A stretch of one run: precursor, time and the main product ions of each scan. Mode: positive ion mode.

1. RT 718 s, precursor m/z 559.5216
121.1026: I = 9.3
135.0112: I = 7.0
140.9607: I = 13.8
158.9636: I = 9.0
197.0742: I = 6.4
211.1003: I = 6.3
216.9218: I = 12.3
218.9169: I = 9.0
226.9542: I = 27.5
230.9352: I = 6.4
239.0917: I = 6.6
240.9200: I = 5.6
247.1722: I = 8.6
270.9700: I = 7.1
310.9292: I = 7.3
330.8956: I = 6.6
339.2233: I = 6.3
348.2521: I = 5.8
370.8771: I = 5.6
407.8762: I = 6.8
557.4448: I = 8.6
559.5232: I = 100.0

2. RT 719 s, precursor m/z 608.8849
135.0038: I = 12.5
136.0098: I = 9.9
158.9642: I = 15.4
159.9735: I = 9.2
161.1108: I = 9.2
174.9433: I = 9.8
197.0854: I = 8.6
200.9532: I = 100.0
203.1694: I = 9.6
226.9520: I = 39.6
249.1914: I = 9.9
265.9681: I = 16.6
269.3116: I = 8.1
270.3217: I = 8.4
270.9794: I = 8.7
317.9449: I = 8.4
325.0819: I = 9.0
336.9290: I = 10.2
381.3055: I = 8.2
381.8614: I = 7.8
435.3874: I = 7.8
541.6123: I = 8.4

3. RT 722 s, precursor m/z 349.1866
203.8451: I = 25.5
218.0443: I = 23.6
224.1432: I = 23.1
230.0604: I = 30.6
262.2483: I = 23.1
347.1721: I = 17.6
349.1873: I = 100.0

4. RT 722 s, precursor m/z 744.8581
158.9641: I = 23.3
181.0983: I = 20.8
200.9541: I = 61.9
226.9531: I = 100.0
265.9658: I = 80.9
267.9657: I = 30.5
270.9820: I = 69.9
276.9520: I = 27.1
336.9304: I = 98.3
362.9321: I = 41.1
404.9183: I = 61.4
406.9161: I = 21.6
409.1665: I = 25.4
429.3373: I = 22.0
430.9289: I = 37.3
442.9572: I = 27.5
496.8891: I = 29.2
498.9117: I = 29.7
515.9087: I = 21.6
701.4717: I = 21.6
719.8442: I = 23.3
742.5592: I = 27.1

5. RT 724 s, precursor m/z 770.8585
150.1310: I = 5.8
158.9669: I = 18.8
184.0732: I = 6.9
184.1022: I = 5.9
226.9542: I = 100.0
227.9593: I = 8.2
289.0409: I = 5.6
294.9416: I = 11.3
362.9278: I = 56.8
363.9293: I = 9.1
376.1543: I = 6.0
378.9347: I = 5.3
410.2228: I = 6.4
430.9167: I = 30.0
498.9090: I = 8.1
556.8544: I = 5.4
566.8865: I = 8.8
601.4945: I = 5.2
633.5140: I = 5.8
729.5844: I = 5.8
743.5411: I = 5.3
767.4840: I = 5.9

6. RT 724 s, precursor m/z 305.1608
91.0565: I = 40.2
129.9808: I = 41.0
212.2359: I = 36.1
213.2397: I = 100.0
296.9063: I = 4.9
303.1492: I = 35.3
305.1600: I = 84.4

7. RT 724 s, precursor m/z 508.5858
99.0650: I = 8.3
107.9726: I = 9.4
123.0420: I = 9.8
129.9853: I = 12.5
162.0519: I = 12.1
208.9429: I = 10.2
223.9078: I = 10.6
230.9301: I = 11.7
236.9883: I = 8.1
242.9197: I = 10.6
254.2814: I = 16.1
256.3007: I = 8.6
270.3238: I = 12.7
293.1597: I = 7.9
366.9094: I = 9.2
371.2605: I = 9.8
403.7867: I = 9.0
449.2161: I = 10.9
464.5306: I = 9.8
504.0215: I = 12.1
505.9267: I = 8.3
508.5851: I = 100.0

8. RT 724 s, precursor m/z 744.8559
158.9714: I = 45.0
200.9598: I = 39.2
211.1321: I = 36.8
226.9500: I = 100.0
265.9684: I = 42.1
268.1794: I = 33.9
270.9831: I = 52.1
294.9457: I = 49.7
336.9198: I = 46.2
362.9383: I = 52.1
401.9460: I = 55.0
404.9240: I = 43.3
469.9336: I = 63.1
471.0120: I = 40.4
472.9113: I = 96.5
473.9034: I = 57.9
473.9710: I = 37.4
474.9146: I = 35.1
498.9158: I = 45.6
537.9284: I = 49.1
540.9043: I = 40.9
608.8793: I = 49.7

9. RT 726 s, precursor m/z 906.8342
150.1217: I = 12.1
212.9753: I = 11.9
226.9536: I = 100.0
283.0262: I = 26.2
286.9941: I = 16.4
294.9363: I = 18.5
362.9259: I = 57.1
430.9181: I = 77.4
432.9255: I = 15.5
446.8864: I = 11.6
448.9419: I = 12.1
498.9065: I = 47.7
566.8926: I = 23.1
567.8915: I = 14.8
634.8978: I = 28.3
645.5275: I = 13.2
649.5161: I = 18.7
703.9144: I = 16.0
770.5131: I = 21.2
818.7842: I = 11.9
838.8488: I = 16.7
904.7449: I = 14.2

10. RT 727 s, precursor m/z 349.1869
164.9402: I = 19.3
235.1353: I = 18.8
259.1410: I = 20.1
277.1143: I = 7.9
349.1859: I = 100.0

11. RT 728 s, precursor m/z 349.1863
121.0654: I = 26.6
221.1143: I = 39.6
229.1437: I = 37.4
249.0060: I = 30.2
334.1582: I = 31.7
347.2463: I = 36.7
347.3205: I = 36.0
349.1865: I = 100.0

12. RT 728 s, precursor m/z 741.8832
117.0847: I = 30.9
129.9931: I = 32.5
158.9643: I = 55.2
200.9554: I = 68.6
226.9530: I = 85.1
265.9649: I = 100.0
270.9896: I = 39.7
305.9485: I = 28.9
336.9277: I = 71.6
362.9302: I = 69.6
364.9488: I = 29.9
375.2169: I = 34.5
378.2802: I = 27.3
381.2892: I = 28.3
382.2971: I = 38.1
404.9182: I = 43.8
423.1044: I = 36.1
437.2831: I = 28.9
466.8274: I = 26.8
474.9464: I = 28.3
515.2083: I = 29.4
598.8227: I = 37.1

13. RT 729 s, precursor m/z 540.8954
129.9871: I = 30.0
130.1601: I = 19.4
135.0048: I = 48.2
158.9664: I = 56.9
167.0067: I = 24.1
197.9775: I = 16.6
200.9530: I = 100.0
226.9532: I = 50.2
255.2821: I = 24.9
257.2702: I = 26.5
267.0985: I = 17.0
270.9783: I = 20.2
282.3167: I = 18.6
283.2840: I = 17.0
336.9435: I = 19.4
351.1849: I = 19.0
458.3820: I = 17.8
461.3823: I = 18.2
483.5161: I = 20.6
499.2787: I = 26.5
506.8403: I = 18.6
538.3981: I = 20.6

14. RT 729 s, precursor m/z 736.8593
158.9749: I = 52.7
184.0752: I = 37.1
209.0839: I = 41.9
226.9534: I = 100.0
251.0641: I = 28.1
270.9667: I = 29.3
361.2702: I = 53.3
362.9298: I = 41.9
430.9204: I = 29.3
464.9287: I = 29.9
465.2162: I = 28.7
469.3333: I = 28.7
485.3076: I = 28.1
498.9099: I = 28.1
499.9282: I = 40.7
530.8881: I = 28.1
537.9180: I = 38.3
566.9169: I = 28.7
694.4893: I = 28.1
703.8933: I = 44.3
734.5569: I = 29.9
734.6644: I = 31.7

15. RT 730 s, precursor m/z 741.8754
135.0020: I = 14.1
150.1265: I = 15.2
158.9625: I = 14.3
200.9536: I = 41.0
216.9261: I = 16.6
226.9541: I = 100.0
227.9582: I = 14.6
265.9665: I = 68.6
294.9372: I = 30.6
336.9315: I = 25.6
363.9344: I = 15.2
401.9412: I = 15.5
404.9095: I = 17.7
420.8889: I = 14.9
432.9325: I = 13.8
472.9071: I = 21.4
492.8779: I = 15.7
537.2950: I = 14.3
607.4150: I = 14.6
655.6036: I = 15.5
675.5865: I = 15.5
676.6266: I = 14.3

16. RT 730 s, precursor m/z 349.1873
238.1141: I = 20.0
302.1832: I = 18.5
305.2075: I = 18.5
333.1476: I = 23.4
337.1262: I = 20.5
347.2204: I = 15.6
349.1846: I = 100.0

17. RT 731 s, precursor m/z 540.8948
129.9866: I = 17.5
135.0019: I = 38.2
136.0098: I = 17.9
136.0516: I = 13.9
151.1310: I = 15.4
158.9647: I = 23.6
172.1145: I = 18.6
197.9693: I = 14.6
200.9538: I = 100.0
226.9532: I = 74.3
227.9552: I = 14.6
255.2885: I = 21.8
265.9618: I = 13.9
270.9749: I = 21.1
315.1194: I = 15.7
349.2110: I = 15.7
367.9127: I = 19.6
378.9148: I = 17.5
435.2255: I = 17.1
496.3569: I = 19.6
538.5875: I = 21.4
539.3267: I = 15.4

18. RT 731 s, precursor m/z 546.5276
140.9583: I = 32.4
150.1265: I = 43.5
214.1241: I = 46.2
216.9261: I = 33.1
226.9527: I = 40.7
231.9540: I = 40.0
240.0898: I = 25.5
245.0772: I = 30.3
269.2332: I = 30.3
271.1109: I = 29.0
272.9951: I = 47.6
298.9173: I = 28.3
299.9283: I = 24.8
335.2505: I = 34.5
336.9289: I = 32.4
407.2936: I = 43.5
407.9003: I = 26.9
413.2636: I = 23.4
432.8621: I = 33.1
481.2728: I = 55.2
485.3821: I = 24.8
546.5271: I = 100.0

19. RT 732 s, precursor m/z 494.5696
140.9559: I = 6.0
158.9678: I = 22.7
200.9599: I = 7.9
216.9143: I = 6.6
226.9570: I = 9.3
243.9631: I = 9.1
270.2922: I = 6.1
274.9188: I = 8.8
281.0975: I = 6.3
309.1281: I = 8.0
332.8898: I = 6.1
358.0130: I = 5.8
371.8781: I = 6.6
409.2238: I = 7.2
417.8929: I = 7.9
437.2415: I = 10.4
467.4855: I = 10.2
491.3062: I = 7.6
492.3081: I = 6.1
492.3434: I = 8.0
492.5510: I = 5.7
494.5703: I = 100.0

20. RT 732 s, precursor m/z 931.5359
106.9699: I = 28.4
178.0925: I = 25.5
226.9518: I = 100.0
266.9781: I = 26.0
286.9942: I = 89.7
287.6857: I = 32.8
305.0128: I = 27.0
362.9265: I = 54.9
430.9192: I = 41.7
437.2041: I = 31.4
474.9594: I = 27.9
488.8698: I = 25.0
527.8729: I = 30.4
540.9965: I = 28.4
617.9174: I = 28.4
758.7755: I = 27.0
764.7297: I = 24.5
805.2924: I = 25.0
816.5875: I = 25.0
853.2861: I = 32.8
863.8293: I = 28.4
931.5331: I = 75.0

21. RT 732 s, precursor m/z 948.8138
190.9343: I = 34.5
205.0431: I = 25.2
226.9550: I = 100.0
294.9380: I = 23.9
362.9298: I = 23.9
430.9201: I = 58.8
498.9052: I = 22.6
537.9226: I = 25.7
541.8995: I = 22.6
591.5059: I = 23.0
605.9069: I = 24.3
608.8822: I = 26.5
673.8884: I = 24.8
741.8773: I = 39.4
766.6021: I = 23.4
809.8416: I = 24.8
812.6341: I = 25.2
812.8466: I = 23.0
820.7786: I = 24.3
833.7897: I = 27.4
836.7116: I = 28.8
933.9138: I = 25.2

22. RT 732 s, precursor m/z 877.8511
151.1304: I = 31.8
158.9665: I = 67.7
226.9551: I = 100.0
244.9183: I = 26.4
265.9687: I = 29.3
294.9489: I = 33.8
338.9484: I = 28.4
379.9155: I = 36.8
430.9157: I = 28.4
470.9343: I = 47.8
472.9030: I = 35.8
472.9279: I = 37.3
537.9272: I = 35.3
538.9293: I = 29.3
540.8873: I = 49.8
583.9117: I = 26.4
608.8965: I = 26.9
608.9512: I = 30.8
715.1104: I = 34.8
808.5688: I = 33.3
808.6171: I = 30.3
809.6107: I = 40.8

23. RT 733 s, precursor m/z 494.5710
123.0442: I = 6.7
144.9391: I = 7.3
158.9607: I = 9.5
173.0767: I = 9.9
211.0916: I = 9.5
226.9489: I = 17.8
226.9767: I = 12.1
233.9406: I = 11.5
242.2502: I = 9.5
261.0443: I = 7.5
271.1109: I = 11.7
330.8884: I = 7.7
357.1588: I = 8.1
384.4169: I = 8.7
388.2230: I = 7.3
435.2795: I = 9.7
450.1952: I = 9.7
452.0424: I = 6.9
452.4868: I = 10.9
492.2904: I = 7.3
492.5554: I = 7.1
494.5712: I = 100.0

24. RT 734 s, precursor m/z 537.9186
129.9898: I = 59.7
158.9643: I = 100.0
162.9436: I = 23.5
179.0632: I = 19.3
200.9542: I = 71.8
226.9592: I = 43.3
237.1138: I = 23.1
257.2734: I = 31.9
264.9626: I = 21.4
265.9640: I = 37.4
268.2968: I = 28.6
270.9732: I = 22.3
277.1474: I = 25.6
283.2773: I = 22.3
284.2898: I = 19.8
293.1699: I = 24.8
298.9124: I = 20.6
299.3116: I = 20.2
319.1562: I = 20.6
380.4315: I = 24.8
400.2314: I = 31.1
469.3463: I = 20.2

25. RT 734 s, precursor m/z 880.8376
135.0089: I = 26.8
158.9663: I = 24.9
200.9530: I = 21.9
226.9545: I = 100.0
227.9552: I = 46.8
242.9476: I = 40.4
283.0194: I = 24.9
362.9239: I = 49.4
404.9176: I = 30.2
430.9189: I = 30.6
431.9357: I = 21.9
469.9268: I = 40.7
471.9281: I = 23.0
472.9004: I = 50.9
474.9566: I = 30.9
500.9076: I = 22.6
516.9399: I = 23.4
540.9052: I = 30.2
652.8904: I = 21.1
746.4880: I = 24.5
782.1365: I = 24.9
810.5869: I = 36.6

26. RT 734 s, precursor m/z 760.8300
158.9649: I = 59.5
165.0527: I = 19.7
184.0754: I = 33.6
216.9212: I = 38.6
226.9538: I = 100.0
227.9612: I = 24.7
243.9444: I = 25.5
265.9631: I = 45.6
285.9600: I = 19.7
294.9377: I = 21.2
317.2249: I = 20.5
339.3112: I = 21.6
352.9051: I = 31.3
362.9300: I = 44.8
420.8838: I = 30.5
422.8875: I = 28.6
430.9333: I = 31.3
488.8654: I = 20.1
623.4997: I = 26.2
625.8582: I = 21.2
693.5335: I = 31.7
695.7749: I = 21.2

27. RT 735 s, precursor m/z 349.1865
148.1070: I = 10.8
174.1414: I = 50.0
242.0427: I = 23.4
244.1278: I = 35.4
281.0575: I = 14.6
349.1864: I = 100.0

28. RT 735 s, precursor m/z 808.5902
147.0915: I = 13.2
150.1287: I = 100.0
158.9642: I = 24.9
207.9975: I = 23.4
226.9577: I = 52.2
227.9552: I = 12.9
242.9321: I = 13.9
265.9652: I = 44.3
287.2470: I = 12.9
362.9271: I = 43.5
379.9232: I = 13.2
401.9366: I = 19.7
430.9256: I = 40.8
469.9251: I = 31.1
498.9079: I = 19.9
499.9104: I = 13.2
566.8931: I = 14.2
625.5212: I = 20.6
626.5255: I = 13.2
728.8212: I = 16.9
806.5671: I = 24.9
808.5787: I = 16.4

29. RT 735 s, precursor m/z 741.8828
129.9898: I = 43.7
158.9697: I = 30.0
200.9569: I = 69.6
226.9539: I = 79.1
227.9552: I = 23.2
265.9650: I = 100.0
301.1704: I = 18.6
336.9268: I = 38.8
362.9222: I = 19.4
362.9593: I = 20.2
381.3022: I = 24.3
404.9187: I = 95.1
413.2556: I = 23.6
430.9228: I = 25.9
436.9170: I = 22.4
438.7743: I = 19.4
467.1757: I = 19.0
470.1831: I = 22.8
598.5256: I = 22.4
670.5678: I = 19.0
679.4530: I = 19.8
739.7094: I = 18.6

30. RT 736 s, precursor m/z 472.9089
129.9875: I = 53.3
130.9970: I = 17.6
132.9880: I = 19.5
135.0035: I = 100.0
141.9619: I = 20.3
158.9657: I = 21.5
169.0034: I = 16.9
176.0718: I = 19.9
200.9513: I = 42.1
201.9556: I = 23.4
203.0304: I = 16.5
226.9557: I = 17.6
252.8743: I = 19.2
269.9521: I = 19.9
312.2255: I = 24.9
353.1568: I = 20.3
371.2720: I = 23.8
383.1848: I = 14.9
386.2961: I = 14.2
404.2788: I = 14.9
471.3292: I = 33.3
471.3749: I = 35.6

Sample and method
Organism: Homo sapiens
Mass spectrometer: maXis
Run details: extract: ethyl acetate then methanol; material: sputum; method: Bruker maXis qTOF, positive mode, LC-MS/MS; clinical group: cystic fibrosis
Project: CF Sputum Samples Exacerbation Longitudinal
